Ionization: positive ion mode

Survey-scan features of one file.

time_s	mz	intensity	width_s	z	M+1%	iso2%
9	156.968	1.2e1	5	-	-	-
10	281.049	2.9e1	11	-	-	-
10	147.953	2.7e1	6	-	-	-
10	282.048	8.1e0	6	-	-	-
10	119.962	8.1e0	10	-	-	-
11	153.964	5.1e0	7	-	-	-
12	100.961	2.5e1	6	-	-	-
12	259.847	9.8e0	9	-	-	-
13	334.823	4.1e0	8	-	-	-
14	146.960	1.5e1	7	-	-	-
14	100.010	1.1e1	7	-	-	-
14	109.966	6.1e0	8	-	-	-
14	297.862	6.1e0	7	-	-	-
15	384.830	1.4e1	12	-	-	-
15	291.830	8.1e0	4	-	-	-
15	188.975	8.1e0	7	-	-	-
15	248.864	5.1e0	9	-	-	-
15	108.515	5.1e0	10	-	-	-
16	380.834	2.0e1	11	-	-	-
17	182.964	3.0e1	8	-	-	-
17	100.955	1.1e1	8	-	-	-
18	113.941	1.4e1	20	-	-	-
18	100.970	9.1e0	5	-	-	-
18	489.727	5.7e0	9	-	-	-
18	502.764	4.1e0	7	-	-	-
19	116.950	1.3e1	7	-	-	-
19	223.988	1.0e1	11	-	-	-
19	178.990	9.1e0	10	-	-	-
19	157.997	7.1e0	14	-	-	-
20	411.750	9.1e0	9	-	-	-
21	250.864	1.1e1	8	-	-	-
21	155.008	1.1e1	15	-	-	-
22	185.990	1.9e1	9	-	-	-
22	304.855	1.1e1	6	-	-	-
22	101.505	1.1e1	9	-	-	-
22	101.095	4.3e0	11	-	-	-
23	144.962	2.3e1	7	-	-	-
23	383.828	9.8e0	9	-	-	-
23	259.853	9.1e0	6	-	-	-
23	443.754	6.9e0	9	-	-	-
24	297.856	8.3e0	6	-	-	-
24	377.836	7.1e0	13	-	-	-
24	163.944	6.6e0	9	-	-	-
28	381.837	1.3e1	12	-	-	-
28	408.770	9.1e0	10	-	-	-
29	380.841	2.2e1	21	-	-	-
29	155.001	1.1e1	4	-	-	-
29	188.980	9.1e0	8	-	-	-
29	213.918	4.1e0	7	-	-	-
30	182.961	3.1e1	10	-	-	-
30	400.770	8.7e0	6	-	-	-
30	337.822	7.1e0	5	-	-	-
30	282.052	6.1e0	7	-	-	-
30	519.690	5.1e0	6	-	-	-
31	383.837	1.6e1	7	-	-	-
31	161.967	1.6e1	10	-	-	-
31	153.124	7.1e0	20	-	-	-
32	100.965	2.2e1	6	-	-	-
32	130.968	2.2e1	22	-	-	-
32	244.885	8.1e0	7	-	-	-
32	446.745	6.1e0	11	-	-	-
33	146.960	1.7e1	11	-	-	-
33	410.770	9.1e0	7	-	-	-
33	211.427	6.1e0	8	-	-	-
34	291.889	1.2e1	13	-	-	-
34	133.975	1.1e1	11	-	-	-
34	262.894	1.1e1	6	-	-	-
34	195.913	7.1e0	8	-	-	-
34	101.089	6.1e0	10	-	-	-
34	190.979	4.1e0	5	-	-	-
34	102.091	4.1e0	10	-	-	-
35	185.985	2.6e1	16	-	-	-
35	379.836	1.1e1	13	-	-	-
36	146.956	2.1e1	32	-	-	-
36	108.961	1.2e1	17	-	-	-
36	117.981	1.2e1	9	-	-	-
36	467.729	4.6e0	7	-	-	-
37	103.965	1.6e1	17	-	-	-
37	155.000	1.6e1	7	-	-	-
37	388.825	8.4e0	7	-	-	-
37	109.966	7.1e0	15	-	-	-
37	401.741	6.1e0	9	-	-	-
38	303.871	1.1e1	7	-	-	-
39	147.951	2.7e1	5	-	-	-
39	298.080	1.7e1	19	-	-	-
39	282.047	1.0e1	5	-	-	-
44	255.940	3.0e1	4	-	-	-
44	115.024	2.9e1	4	-	-	-
58	109.029	2.3e1	8	-	-	-
59	694.069	3.1e1	6	-	-	-
61	275.993	2.9e1	12	-	-	-
61	530.049	2.2e1	8	-	-	-
61	631.076	1.9e1	4	-	-	-
63	288.920	2.5e1	10	-	-	-
63	310.979	1.9e1	6	-	-	-
64	115.042	1.1e1	10	-	-	-
65	214.054	1.4e1	12	-	-	-
67	366.976	1.7e1	5	-	-	-
68	452.848	2.0e1	8	-	-	-
68	113.965	1.8e1	12	-	-	-
69	185.976	3.1e1	8	-	-	-
69	322.971	2.9e1	6	-	-	-
69	157.012	1.4e1	13	-	-	-
69	179.070	1.0e1	12	-	-	-
70	172.980	2.3e1	9	-	-	-
70	244.094	2.1e1	7	-	-	-
70	180.069	1.1e1	6	-	-	-
71	221.079	1.1e1	21	-	-	-
71	189.039	8.1e0	5	-	-	-
72	296.999	2.4e1	7	-	-	-
72	113.962	2.0e1	12	-	-	-
72	128.031	1.5e1	39	-	-	-
73	144.963	1.4e1	13	-	-	-
74	139.988	3.1e1	14	-	-	-
74	140.953	2.0e1	13	-	-	-
74	125.969	1.6e1	13	-	-	-
74	195.927	1.5e1	11	-	-	-
74	388.843	1.1e1	7	-	-	-
74	149.931	8.1e0	8	-	-	-
75	114.958	2.5e1	11	-	-	-
75	137.963	1.9e1	13	-	-	-
75	177.044	1.6e1	9	-	-	-
75	103.961	1.6e1	10	-	-	-
77	130.969	2.4e1	8	-	-	-
77	182.962	2.3e1	13	-	-	-
77	136.060	1.2e1	11	-	-	-
78	282.987	2.8e1	12	-	-	-
78	174.075	2.6e1	6	-	-	-
78	147.948	2.4e1	19	-	-	-
78	137.967	1.8e1	8	-	-	-
78	172.977	1.7e1	4	-	-	-
79	155.002	2.2e1	5	-	-	-
79	344.116	1.0e1	8	-	-	-
80	133.058	1.5e1	8	-	-	-
80	157.007	1.4e1	9	-	-	-
80	115.046	1.2e1	7	-	-	-
81	277.030	2.9e1	11	-	-	-
81	263.085	2.1e1	8	-	-	-
81	298.087	1.8e1	7	-	-	-
81	331.878	1.2e1	7	-	-	-
81	100.013	6.1e0	7	-	-	-
82	223.062	2.7e1	10	-	-	-
82	456.905	2.2e1	5	-	-	-
82	178.986	9.1e0	8	-	-	-
82	110.977	8.1e0	6	-	-	-
84	113.964	2.5e1	6	-	-	-
84	124.958	9.1e0	7	-	-	-
85	128.953	2.1e1	22	-	-	-
85	418.902	1.2e1	10	-	-	-
85	101.094	7.1e0	9	-	-	-
86	130.966	1.3e1	5	-	-	-
87	152.056	2.0e1	5	-	-	-
87	137.964	1.3e1	9	-	-	-
88	160.965	1.0e1	9	-	-	-
89	133.032	2.8e1	7	-	-	-
89	221.079	1.9e1	7	-	-	-
90	340.078	3.0e1	6	-	-	-
91	422.964	2.6e1	5	-	-	-
91	687.907	2.2e1	6	-	-	-
91	433.867	1.9e1	9	-	-	-
91	298.089	1.4e1	9	-	-	-
92	424.135	2.7e1	7	-	-	-
92	188.982	2.6e1	5	-	-	-
93	139.991	3.2e1	12	-	-	-
93	156.976	1.0e1	9	-	-	-
96	189.979	1.3e1	6	-	-	-
97	330.996	2.6e1	8	-	-	-
97	320.000	2.4e1	6	-	-	-
97	161.971	1.4e1	7	-	-	-
98	397.049	2.0e1	4	-	-	-
98	569.928	1.7e1	7	-	-	-
98	130.965	1.5e1	9	-	-	-
99	155.011	2.6e1	11	-	-	-
99	226.992	2.4e1	7	-	-	-
99	158.006	1.8e1	6	-	-	-
99	442.888	1.7e1	4	-	-	-
99	408.139	1.5e1	7	-	-	-
99	139.052	1.5e1	8	-	-	-
99	267.902	1.2e1	12	-	-	-
100	121.040	2.6e1	7	-	-	-
100	270.983	2.2e1	6	-	-	-
100	170.085	9.1e0	6	-	-	-
101	113.962	1.6e1	9	-	-	-
103	223.063	2.5e1	17	-	-	-
103	213.963	2.2e1	6	-	-	-
103	124.958	1.1e1	8	-	-	-
104	141.989	1.8e1	5	-	-	-
104	117.933	8.1e0	12	-	-	-
105	147.950	2.8e1	5	-	-	-
105	281.048	2.6e1	11	-	-	-
105	108.963	9.1e0	6	-	-	-
106	298.083	1.9e1	13	-	-	-
106	137.966	1.8e1	11	-	-	-
106	161.967	1.5e1	8	-	-	-
106	299.077	1.0e1	16	-	-	-
107	188.979	1.5e1	7	-	-	-
108	103.965	1.3e1	5	-	-	-
109	454.151	1.5e1	7	-	-	-
111	111.044	1.8e1	8	-	-	-
111	129.054	1.6e1	5	-	-	-
